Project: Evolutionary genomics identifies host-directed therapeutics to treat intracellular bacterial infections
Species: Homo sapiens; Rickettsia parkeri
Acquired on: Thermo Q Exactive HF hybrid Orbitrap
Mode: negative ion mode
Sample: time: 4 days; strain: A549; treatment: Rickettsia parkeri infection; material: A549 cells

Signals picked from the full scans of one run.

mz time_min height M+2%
827.4037 6.70 3.7e5 -
1512.1001 6.70 3.2e5 67
416.0219 6.70 2.4e5 -
488.3779 6.71 8.1e5 -
594.5471 6.71 5.0e5 -
1555.2165 6.71 5.0e5 53
734.3718 6.71 3.2e5 -
813.5468 6.71 2.6e5 -
929.6077 6.71 2.6e5 -
744.9066 6.71 2.5e5 -
1585.1978 6.71 2.4e5 -
812.3843 6.71 8.3e5 12
666.3644 6.71 6.8e5 -
744.1868 6.71 4.3e5 -
595.5444 6.71 3.4e5 -
829.6454 6.71 3.3e5 -
1541.1690 6.71 2.9e5 -
826.5600 6.72 1.0e6 18
826.3988 6.72 9.8e5 -
301.7903 6.72 5.9e5 -
744.9442 6.72 3.1e5 -
840.6583 6.72 2.3e5 -
1498.1220 6.73 1.6e6 51
809.3854 6.73 4.7e5 -
1518.1406 6.73 3.5e5 -
807.5509 6.73 3.5e5 -
445.3539 6.73 2.9e5 -
838.4346 6.73 2.2e5 -
256.0830 6.73 2.0e5 -
359.1535 6.73 2.0e5 -
635.5102 6.74 6.1e5 -
1516.1344 6.74 4.5e5 -
812.5442 6.74 4.4e5 -
1076.8310 6.74 2.5e5 -
824.4209 6.74 2.1e5 -
679.5525 6.74 3.3e5 -
1524.1364 6.75 4.1e5 -
387.2753 6.75 3.2e5 -
1517.1344 6.76 5.0e5 -
650.5734 6.76 3.1e5 -
